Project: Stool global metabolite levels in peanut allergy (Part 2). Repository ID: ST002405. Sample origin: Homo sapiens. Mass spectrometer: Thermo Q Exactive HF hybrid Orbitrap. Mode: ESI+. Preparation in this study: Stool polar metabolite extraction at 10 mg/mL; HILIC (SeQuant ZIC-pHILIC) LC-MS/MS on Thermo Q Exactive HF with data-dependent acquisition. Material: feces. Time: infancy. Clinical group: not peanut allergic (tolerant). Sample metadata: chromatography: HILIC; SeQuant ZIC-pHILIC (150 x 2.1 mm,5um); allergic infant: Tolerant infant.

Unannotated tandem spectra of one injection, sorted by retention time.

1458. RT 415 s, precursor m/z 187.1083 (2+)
mz_values = np.array([70.066,84.045,95.061,113.035,116.071,169.061,169.097,187.108])
intensity_values = np.array([34,5,11,5,100,4,7,36])

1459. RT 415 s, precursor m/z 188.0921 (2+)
mz_values = np.array([56.051,60.045,67.055,69.034,70.066,72.045,78.507,81.034,82.066,83.050,84.045,84.081,98.061,110.061,111.045,116.071,117.075,128.071,129.055,140.071,142.086,142.123,146.060,146.081,152.071,170.081,170.117,188.092])
intensity_values = np.array([6,29,6,5,16,7,5,64,17,14,7,5,6,49,25,15,17,34,5,59,41,14,5,13,28,60,7,100])

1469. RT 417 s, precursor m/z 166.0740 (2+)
mz_values = np.array([79.055,91.055,93.070,103.055,120.081,131.049])
intensity_values = np.array([2,2,3,21,100,3])

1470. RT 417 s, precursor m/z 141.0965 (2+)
mz_values = np.array([54.035,68.050,95.061,96.069,97.076,123.055])
intensity_values = np.array([5,6,100,92,8,13])

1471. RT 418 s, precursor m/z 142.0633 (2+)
mz_values = np.array([55.038,68.050,69.054,95.061,96.064,97.072,98.080,124.059])
intensity_values = np.array([3,4,5,22,100,98,9,16])

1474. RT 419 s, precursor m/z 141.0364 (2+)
mz_values = np.array([54.035,68.050,95.061,96.069,97.076,123.055])
intensity_values = np.array([4,6,100,85,8,12])

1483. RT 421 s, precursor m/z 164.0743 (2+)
mz_values = np.array([56.050,58.066,60.045,61.011,68.050,69.034,70.066,74.061,86.061,87.044,88.040,104.071,116.071,118.069,122.081,128.071,133.032,146.081,164.073])
intensity_values = np.array([5,3,34,13,5,14,33,3,14,3,3,41,14,32,34,5,34,100,32])

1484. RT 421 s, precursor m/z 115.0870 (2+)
mz_values = np.array([70.066,97.077,115.087])
intensity_values = np.array([100,6,26])

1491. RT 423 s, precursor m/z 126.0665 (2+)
mz_values = np.array([54.035,56.050,70.697,81.045,82.029,83.061,84.045,96.225,108.056,109.040,126.066])
intensity_values = np.array([1,2,1,3,1,7,1,1,5,13,100])

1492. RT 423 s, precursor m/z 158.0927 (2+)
mz_values = np.array([68.050,69.071,70.066,84.045,84.081,94.066,111.082,112.076,112.113,114.067,130.098,140.071,158.093])
intensity_values = np.array([9,4,5,2,10,2,2,46,2,100,7,44,14])

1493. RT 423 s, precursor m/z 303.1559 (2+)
mz_values = np.array([56.050,57.034,70.066,74.061,98.061,102.055,144.066,213.124,303.155])
intensity_values = np.array([10,2,3,3,11,6,100,3,20])

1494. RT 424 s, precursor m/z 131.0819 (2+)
mz_values = np.array([60.045,71.061,72.033,75.104,75.144,78.374,78.407,78.420,78.435,78.449,78.495,81.897,81.925,81.944,81.956,85.077,85.662,85.714,85.742,85.799,86.061,94.075,95.050,103.055,103.087,105.045,113.071,131.081])
intensity_values = np.array([3,34,3,3,3,3,4,3,3,4,3,3,3,3,3,62,3,3,3,3,10,3,4,100,50,3,66,19])

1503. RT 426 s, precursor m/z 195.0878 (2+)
mz_values = np.array([68.050,70.695,77.879,77.939,77.943,78.067,80.050,81.045,82.053,83.061,85.146,85.442,86.361,93.045,93.441,94.053,95.061,107.875,110.072,121.041,122.071,125.072,138.558,150.066,166.061,167.093,178.061,195.088])
intensity_values = np.array([2,1,1,1,1,1,1,5,16,5,1,1,1,3,1,1,8,1,20,1,13,1,1,8,3,24,6,100])

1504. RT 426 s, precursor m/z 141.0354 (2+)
mz_values = np.array([54.035,68.050,95.061,96.069,97.076,123.055])
intensity_values = np.array([4,6,100,89,8,11])

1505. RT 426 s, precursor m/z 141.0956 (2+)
mz_values = np.array([54.035,68.050,95.061,96.069,97.076,123.055])
intensity_values = np.array([4,7,100,84,9,13])

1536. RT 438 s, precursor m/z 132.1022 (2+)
mz_values = np.array([55.019,56.050,68.050,69.034,71.014,71.050,72.045,84.045,85.029,86.061,86.097,96.045,97.029,114.055,115.039,132.103])
intensity_values = np.array([6,4,13,3,9,4,4,8,4,4,100,29,6,24,4,8])

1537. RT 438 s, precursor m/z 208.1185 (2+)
mz_values = np.array([56.051,60.045,64.413,67.055,69.034,71.050,77.939,81.577,85.180,86.061,93.450,95.050,98.060,102.056,112.076,113.060,120.081,121.085,130.086,144.066,148.097,158.567,166.108,167.090,172.097,190.108,208.118,219.079])
intensity_values = np.array([3,35,2,8,2,2,3,2,3,13,3,7,2,12,26,13,8,15,13,2,18,2,6,8,30,100,13,2])

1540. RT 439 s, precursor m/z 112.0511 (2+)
mz_values = np.array([63.515,64.413,68.050,69.046,71.965,75.121,75.128,78.306,78.356,78.361,78.368,78.406,78.425,78.483,81.952,81.958,86.358,94.041,95.025,95.061,96.222,112.051])
intensity_values = np.array([1,1,3,4,1,1,1,1,1,1,1,1,1,1,1,1,1,3,19,5,1,100])

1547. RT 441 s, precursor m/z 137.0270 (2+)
mz_values = np.array([55.019,65.006,73.029,82.040,85.687,94.041,110.035,119.016,119.035])
intensity_values = np.array([100,45,87,6,2,11,26,47,17])

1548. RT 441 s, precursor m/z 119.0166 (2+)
mz_values = np.array([55.019,119.016])
intensity_values = np.array([100,15])

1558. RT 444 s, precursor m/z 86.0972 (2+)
mz_values = np.array([58.066,58.936,69.034,69.071,70.695,74.605,74.690,77.284,77.899,77.943,77.982,77.988,77.994,77.999,78.028,78.052,81.495,81.562,81.586,86.097,89.256,89.315,89.327,93.536,93.559,93.636,98.256,103.146])
intensity_values = np.array([4,4,4,5,3,4,4,4,3,4,4,4,5,4,4,6,6,5,4,100,6,4,4,4,4,4,6,5])

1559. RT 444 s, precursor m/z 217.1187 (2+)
mz_values = np.array([56.050,70.066,74.061,77.781,77.789,77.873,77.890,77.945,81.242,81.307,84.045,84.081,84.976,85.046,93.261,95.061,96.228,116.071,121.788,129.105,144.081,154.123,171.150,176.092,176.112,184.490,199.108,217.119])
intensity_values = np.array([13,39,31,2,2,3,2,3,2,2,2,54,3,4,2,7,3,100,2,8,89,49,11,9,2,2,16,81])

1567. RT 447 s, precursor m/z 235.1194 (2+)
mz_values = np.array([58.066,70.066,86.097,110.072,235.119])
intensity_values = np.array([6,3,100,6,28])

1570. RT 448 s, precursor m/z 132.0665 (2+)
mz_values = np.array([86.097,132.066])
intensity_values = np.array([100,2])

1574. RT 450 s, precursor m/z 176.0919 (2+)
mz_values = np.array([55.019,55.055,56.050,67.055,70.066,71.050,82.066,84.045,84.081,88.040,94.066,98.061,111.082,112.076,116.071,129.105,130.087,140.070,141.055,158.081,176.092])
intensity_values = np.array([9,4,10,3,15,3,3,14,9,4,3,49,5,22,59,26,27,12,3,100,70])

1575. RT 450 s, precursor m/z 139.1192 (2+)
mz_values = np.array([55.019,67.002,73.029,81.045,92.111,121.012,122.072,139.119])
intensity_values = np.array([5,3,6,14,100,3,8,5])

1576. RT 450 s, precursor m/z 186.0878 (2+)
mz_values = np.array([55.055,63.359,69.045,70.066,72.082,77.941,82.066,84.045,84.810,87.056,89.116,96.224,98.060,107.874,115.050,116.071,122.043,122.060,128.071,138.055,140.071,140.082,150.054,158.080,158.093,168.065,169.060,186.089])
intensity_values = np.array([2,1,1,5,1,1,6,2,1,7,1,2,1,1,1,4,1,6,19,3,1,4,1,1,3,5,3,100])

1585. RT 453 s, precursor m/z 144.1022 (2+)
mz_values = np.array([56.050,58.066,70.066,71.321,74.350,77.613,77.618,77.661,77.730,81.106,81.225,84.045,84.081,84.835,84.878,84.884,88.826,93.101,93.107,96.226,98.061,98.097,102.056,102.644,107.880,121.788,144.102])
intensity_values = np.array([3,5,5,1,1,1,1,1,1,1,1,9,8,1,1,1,1,1,1,1,8,38,3,1,1,1,100])

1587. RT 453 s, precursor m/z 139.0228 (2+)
mz_values = np.array([55.019,67.002,73.029,81.045,92.111,121.013,122.072])
intensity_values = np.array([8,2,5,8,100,3,3])

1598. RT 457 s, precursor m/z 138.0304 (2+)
mz_values = np.array([54.128,55.019,56.022,65.006,66.010,70.699,72.121,73.029,74.033,75.210,75.246,78.516,78.529,78.541,78.555,82.045,82.054,82.058,82.091,85.846,85.914,89.854,89.886,91.108,94.220,110.060,120.020,155.283])
intensity_values = np.array([11,72,100,42,13,10,10,58,84,12,12,15,13,12,10,12,68,11,10,12,11,10,10,84,10,10,79,11])

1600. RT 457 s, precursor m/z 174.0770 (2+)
mz_values = np.array([55.055,56.050,68.050,74.061,77.776,77.950,82.066,83.050,84.045,86.061,86.097,87.100,101.060,107.891,110.060,110.097,112.076,114.055,128.017,128.071,128.107,130.050,132.102,133.106,138.091,156.066,156.102,174.076])
intensity_values = np.array([17,9,9,21,4,4,32,4,42,5,75,99,18,4,9,3,9,5,8,38,25,10,27,65,3,100,76,73])

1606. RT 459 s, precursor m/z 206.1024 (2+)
mz_values = np.array([55.055,56.050,57.034,60.045,67.055,82.066,83.050,100.076,101.060,129.055,142.086,146.081,164.092,170.081,188.092,206.103])
intensity_values = np.array([10,16,3,13,3,6,14,14,13,5,70,100,2,3,66,4])

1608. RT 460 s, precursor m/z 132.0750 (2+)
mz_values = np.array([86.097])
intensity_values = np.array([100])

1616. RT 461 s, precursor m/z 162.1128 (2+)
mz_values = np.array([55.055,56.050,72.082,74.061,81.071,84.045,98.097,102.055,116.053,116.071,116.107,120.066,144.066,162.112])
intensity_values = np.array([7,2,4,3,2,10,6,12,2,2,100,5,3,29])

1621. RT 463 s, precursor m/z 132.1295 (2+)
mz_values = np.array([86.097])
intensity_values = np.array([100])

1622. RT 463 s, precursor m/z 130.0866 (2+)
mz_values = np.array([82.066,84.045,84.081,130.086])
intensity_values = np.array([2,7,100,52])

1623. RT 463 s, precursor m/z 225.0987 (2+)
mz_values = np.array([60.045,78.382,78.435,81.046,82.053,83.061,86.363,93.045,95.061,99.056,108.056,109.064,110.072,111.056,122.072,134.072,138.066,152.081,166.062,167.092,178.061,179.093,180.077,195.088,197.103,207.088,208.071,225.098])
intensity_values = np.array([3,1,1,6,12,5,1,3,5,1,1,1,22,1,5,1,1,3,3,5,1,6,1,12,6,6,3,100])

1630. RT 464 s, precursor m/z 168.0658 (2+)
mz_values = np.array([68.050,96.045,122.061,126.055,138.055,150.055,154.435,168.066])
intensity_values = np.array([3,35,3,2,3,1,1,100])

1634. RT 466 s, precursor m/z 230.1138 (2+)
mz_values = np.array([70.066,71.050,86.072,114.066,116.071,166.098,171.077,184.109,195.076,196.061,213.087,230.114])
intensity_values = np.array([5,12,1,3,1,2,1,23,3,3,3,100])

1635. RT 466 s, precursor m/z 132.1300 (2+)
mz_values = np.array([86.097])
intensity_values = np.array([100])

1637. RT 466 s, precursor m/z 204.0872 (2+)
mz_values = np.array([57.034,68.050,82.066,84.045,94.066,96.045,112.076,114.055,126.055,130.050,140.070,142.050,144.066,158.081,168.066,186.076,204.087])
intensity_values = np.array([3,15,2,39,4,2,4,13,3,20,7,20,2,4,6,100,27])

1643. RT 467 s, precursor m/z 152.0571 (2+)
mz_values = np.array([55.030,73.066,82.041,83.061,106.066,110.035,110.072,124.076,128.046,134.047,134.060,135.030,135.102,152.057])
intensity_values = np.array([1,2,1,1,1,10,9,1,3,1,7,14,1,100])

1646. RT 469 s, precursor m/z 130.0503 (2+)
mz_values = np.array([84.045,84.081,130.050])
intensity_values = np.array([17,100,4])

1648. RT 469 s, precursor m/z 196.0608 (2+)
mz_values = np.array([65.039,80.050,92.050,93.034,108.045,110.060,111.045,136.039,154.050,178.050,196.061])
intensity_values = np.array([8,10,6,6,11,13,5,100,88,34,42])

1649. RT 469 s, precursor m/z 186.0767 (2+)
mz_values = np.array([56.050,57.034,67.055,68.050,69.046,70.066,72.045,82.066,84.045,87.056,94.066,96.045,98.061,112.076,114.055,115.050,122.060,126.055,130.050,138.055,140.071,140.082,142.050,144.066,158.093,168.063,168.080,186.074])
intensity_values = np.array([5,8,2,38,8,4,7,2,81,40,6,8,5,17,38,11,4,7,42,13,22,22,43,8,22,10,8,100])

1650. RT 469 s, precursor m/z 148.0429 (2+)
mz_values = np.array([74.007,102.038,148.043])
intensity_values = np.array([20,100,38])

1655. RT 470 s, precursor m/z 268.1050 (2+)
mz_values = np.array([86.097,110.035,117.055,132.102,135.030,150.055,151.058,152.057,153.041])
intensity_values = np.array([4,5,4,7,6,2,5,100,7])

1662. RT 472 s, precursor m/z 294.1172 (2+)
mz_values = np.array([56.050,69.035,70.066,78.163,81.034,84.045,85.450,88.040,93.777,96.045,97.029,98.061,126.055,132.103,138.055,144.066,144.102,168.066,186.076,248.149,276.108,294.114])
intensity_values = np.array([3,6,3,2,2,16,3,5,2,25,2,10,34,3,100,17,19,40,53,11,57,6])

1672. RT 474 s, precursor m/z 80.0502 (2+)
mz_values = np.array([53.039,80.050])
intensity_values = np.array([2,100])

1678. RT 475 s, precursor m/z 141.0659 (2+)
mz_values = np.array([68.050,81.045,95.061,123.056,141.066])
intensity_values = np.array([3,51,22,100,39])

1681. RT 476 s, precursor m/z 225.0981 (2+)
mz_values = np.array([60.045,78.098,81.045,82.053,83.061,93.045,95.061,99.056,107.061,108.056,110.072,111.056,121.040,122.072,124.087,134.071,138.066,150.067,152.081,166.061,167.093,179.093,180.077,195.088,197.103,207.088,208.072,225.098])
intensity_values = np.array([2,1,6,15,5,4,5,2,1,1,20,1,1,5,1,2,1,1,3,4,5,10,2,12,6,14,4,100])
